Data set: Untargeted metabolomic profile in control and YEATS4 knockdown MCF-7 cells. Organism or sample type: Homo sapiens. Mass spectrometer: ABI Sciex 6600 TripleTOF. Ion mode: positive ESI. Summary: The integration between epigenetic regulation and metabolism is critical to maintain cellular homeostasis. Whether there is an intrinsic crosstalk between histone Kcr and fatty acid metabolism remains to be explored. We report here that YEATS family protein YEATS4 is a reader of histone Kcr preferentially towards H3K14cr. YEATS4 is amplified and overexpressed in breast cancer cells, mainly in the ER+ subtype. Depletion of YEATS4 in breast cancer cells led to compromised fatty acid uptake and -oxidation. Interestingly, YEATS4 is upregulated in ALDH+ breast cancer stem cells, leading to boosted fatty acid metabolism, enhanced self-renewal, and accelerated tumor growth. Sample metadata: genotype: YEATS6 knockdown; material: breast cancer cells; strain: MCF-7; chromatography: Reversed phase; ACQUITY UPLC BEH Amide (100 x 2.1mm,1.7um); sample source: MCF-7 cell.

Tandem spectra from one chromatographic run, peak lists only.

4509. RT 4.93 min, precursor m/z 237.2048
(41.9650, 9)
(72.0498, 18)
(98.9818, 18)
(106.0022, 18)
(108.0463, 36)
(110.0732, 100)
(120.1028, 27)
(125.0709, 95)
(146.0673, 27)
(156.0760, 18)

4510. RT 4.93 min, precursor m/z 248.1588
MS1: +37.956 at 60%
(59.0556, 12)
(64.9273, 12)
(70.0679, 25)
(78.0173, 12)
(81.9969, 25)
(85.0290, 100)
(91.9430, 25)
(103.0425, 37)
(108.0493, 25)
(116.0727, 25)

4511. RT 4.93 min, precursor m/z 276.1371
(70.0667, 50)
(71.0501, 50)
(78.9549, 50)
(83.1155, 50)
(85.0290, 100)
(86.0089, 50)
(97.0119, 50)
(98.9860, 100)
(184.0165, 100)
(230.1223, 100)

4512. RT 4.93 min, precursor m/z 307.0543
(97.0645, 50)
(98.9776, 50)
(102.0505, 50)
(112.1188, 50)
(118.0860, 100)
(122.0746, 50)
(144.9349, 100)
(146.0367, 50)
(148.0408, 50)
(261.1732, 100)

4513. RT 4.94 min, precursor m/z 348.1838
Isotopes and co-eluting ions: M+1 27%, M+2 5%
(60.0577, 25)
(70.0691, 25)
(86.0976, 38)
(98.0598, 25)
(116.0697, 50)
(136.0671, 38)
(146.0656, 100)
(158.0946, 63)
(175.1245, 63)
(348.1888, 78)

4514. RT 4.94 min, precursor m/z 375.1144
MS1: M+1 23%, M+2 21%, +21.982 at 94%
(57.0299, 50)
(70.0749, 50)
(91.0947, 50)
(115.0891, 50)
(116.0667, 50)
(129.0694, 50)
(131.0278, 50)
(148.0528, 50)
(159.1318, 50)
(375.1188, 100)

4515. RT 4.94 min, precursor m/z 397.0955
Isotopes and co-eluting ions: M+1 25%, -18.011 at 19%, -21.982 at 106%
(70.0667, 100)
(143.0109, 33)
(169.0994, 33)
(175.1189, 33)
(176.8714, 33)
(177.8147, 33)
(178.0246, 33)
(213.1305, 67)
(223.1680, 67)
(324.0757, 67)

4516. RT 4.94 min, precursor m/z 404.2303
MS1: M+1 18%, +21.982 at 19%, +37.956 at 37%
(86.0976, 100)
(106.0543, 25)
(117.8876, 25)
(143.1269, 50)
(171.1101, 50)
(186.1004, 75)
(228.1460, 50)
(271.1810, 100)
(315.1840, 50)
(386.2291, 50)

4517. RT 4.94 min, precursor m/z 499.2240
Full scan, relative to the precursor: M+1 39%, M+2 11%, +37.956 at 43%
(70.0573, 7)
(86.0976, 14)
(91.0518, 7)
(119.8688, 14)
(136.0770, 100)
(213.0956, 14)
(223.1176, 34)
(251.1128, 14)
(330.1582, 14)
(338.1528, 14)

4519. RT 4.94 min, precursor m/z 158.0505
(41.0344, 25)
(56.0514, 25)
(56.9652, 50)
(58.0694, 25)
(69.0739, 25)
(70.0679, 100)
(71.0679, 75)
(72.0868, 25)
(75.0557, 25)
(94.0314, 25)

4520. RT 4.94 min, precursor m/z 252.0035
(91.8704, 33)
(99.0546, 33)
(101.0733, 33)
(122.0545, 33)
(132.0886, 33)
(134.0160, 33)
(138.0927, 67)
(155.1225, 100)
(164.0823, 33)
(168.0394, 33)

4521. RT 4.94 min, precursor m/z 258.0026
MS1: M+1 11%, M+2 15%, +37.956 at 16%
(44.9741, 6)
(55.0219, 6)
(67.0542, 6)
(70.0668, 12)
(74.0062, 6)
(86.0638, 12)
(98.9791, 100)
(180.0387, 12)
(198.0661, 12)
(204.0442, 12)

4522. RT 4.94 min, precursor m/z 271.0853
(98.9749, 27)
(122.0653, 18)
(134.0681, 27)
(136.0082, 18)
(149.0790, 27)
(152.0762, 100)
(154.0217, 27)
(156.0375, 18)
(163.0901, 18)
(176.1060, 18)

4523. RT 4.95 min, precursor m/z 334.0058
(70.0609, 25)
(71.9723, 25)
(86.0964, 75)
(88.8619, 25)
(100.0375, 25)
(147.0815, 25)
(148.0580, 25)
(152.0744, 25)
(156.0392, 25)
(257.0245, 100)

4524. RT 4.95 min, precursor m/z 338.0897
(86.1003, 35)
(104.1095, 100)
(115.0832, 12)
(116.0758, 12)
(130.9041, 12)
(137.8468, 12)
(138.1093, 12)
(153.0952, 12)
(160.9097, 12)
(176.8790, 35)

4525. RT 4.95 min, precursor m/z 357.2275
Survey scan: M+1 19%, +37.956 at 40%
(68.0464, 33)
(70.0679, 67)
(86.0950, 33)
(89.0448, 33)
(94.9276, 33)
(111.0722, 33)
(141.1081, 67)
(169.1068, 100)
(204.9405, 67)
(272.0150, 67)

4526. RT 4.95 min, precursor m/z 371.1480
(57.0735, 50)
(101.0606, 25)
(111.0426, 100)
(116.0728, 25)
(124.0202, 25)
(128.1498, 25)
(129.0583, 75)
(138.0052, 25)
(154.0252, 25)
(170.1428, 50)

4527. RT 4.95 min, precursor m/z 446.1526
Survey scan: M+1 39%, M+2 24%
(67.0197, 50)
(79.0199, 50)
(116.0728, 50)
(118.0800, 50)
(133.0319, 50)
(152.1507, 100)
(184.1882, 50)
(194.7867, 50)
(269.9814, 50)
(347.9111, 100)

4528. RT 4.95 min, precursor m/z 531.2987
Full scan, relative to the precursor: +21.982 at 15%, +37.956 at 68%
(105.0005, 25)
(116.0728, 75)
(203.1097, 100)
(228.1377, 50)
(311.1230, 50)
(329.1913, 50)
(388.2317, 75)
(398.2307, 75)
(411.0194, 50)
(416.2185, 75)

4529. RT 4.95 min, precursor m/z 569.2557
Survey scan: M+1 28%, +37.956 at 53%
(49.9867, 50)
(73.0374, 50)
(77.9839, 50)
(79.9596, 50)
(153.1352, 50)
(154.9947, 50)
(162.0186, 50)
(176.8622, 50)
(228.1377, 50)
(452.0194, 100)

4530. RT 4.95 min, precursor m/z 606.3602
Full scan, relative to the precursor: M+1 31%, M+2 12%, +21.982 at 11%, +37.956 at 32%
(48.9007, 6)
(75.0983, 6)
(102.8543, 6)
(124.9940, 6)
(129.1142, 6)
(129.8402, 6)
(442.3254, 11)
(474.0516, 11)
(569.2487, 22)
(606.3562, 100)

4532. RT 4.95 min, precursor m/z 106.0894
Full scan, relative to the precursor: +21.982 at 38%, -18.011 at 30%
(41.0452, 25)
(42.0352, 50)
(44.0515, 50)
(45.0335, 100)
(57.0565, 25)
(58.0662, 25)
(68.0534, 25)
(70.0715, 50)
(84.0973, 25)
(91.0572, 25)

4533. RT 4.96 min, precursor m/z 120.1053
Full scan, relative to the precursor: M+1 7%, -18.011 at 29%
(43.0204, 13)
(44.0506, 3)
(45.0571, 2)
(58.0662, 97)
(59.0740, 45)
(60.0817, 18)
(74.0993, 4)
(102.0932, 100)
(103.0568, 3)
(120.1044, 5)

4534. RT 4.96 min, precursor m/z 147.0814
(44.0496, 72)
(56.0483, 16)
(58.0662, 33)
(59.0740, 16)
(64.9274, 55)
(84.0857, 58)
(86.0624, 24)
(91.0585, 33)
(101.0733, 24)
(102.0932, 100)

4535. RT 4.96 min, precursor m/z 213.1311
(43.0351, 2)
(50.0195, 2)
(70.0668, 100)
(71.9759, 2)
(76.9202, 2)
(84.0831, 2)
(91.0572, 2)
(113.9702, 2)
(116.0758, 8)
(119.1100, 2)

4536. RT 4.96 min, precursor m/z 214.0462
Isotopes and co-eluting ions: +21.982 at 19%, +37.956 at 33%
(54.9896, 6)
(56.9705, 6)
(58.0587, 6)
(69.9057, 11)
(70.0668, 82)
(71.0726, 11)
(95.0645, 11)
(98.9763, 100)
(106.0023, 11)
(116.0728, 11)

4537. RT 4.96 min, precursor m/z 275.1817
(46.0655, 33)
(70.0668, 67)
(88.0872, 67)
(94.9330, 67)
(98.9833, 67)
(116.0698, 100)
(144.1089, 67)
(152.0398, 67)
(176.8809, 67)
(203.1518, 100)

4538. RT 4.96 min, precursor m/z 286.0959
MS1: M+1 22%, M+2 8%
(134.0664, 30)
(140.0750, 30)
(149.0721, 30)
(150.0604, 100)
(152.0762, 30)
(166.0794, 45)
(167.0879, 30)
(199.0583, 30)
(220.0947, 30)
(223.0842, 45)

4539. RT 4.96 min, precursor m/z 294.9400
(40.9624, 67)
(56.9355, 33)
(58.9531, 33)
(96.0688, 33)
(111.0841, 33)
(135.8886, 33)
(136.9391, 67)
(146.1065, 33)
(178.8846, 100)
(196.8812, 67)

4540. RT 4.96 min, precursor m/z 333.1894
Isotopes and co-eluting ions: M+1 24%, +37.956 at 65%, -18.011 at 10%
(44.0524, 6)
(58.0437, 3)
(60.0403, 3)
(72.0856, 3)
(86.0977, 100)
(87.0614, 6)
(143.1186, 6)
(171.1176, 6)
(176.8846, 6)
(201.1297, 6)
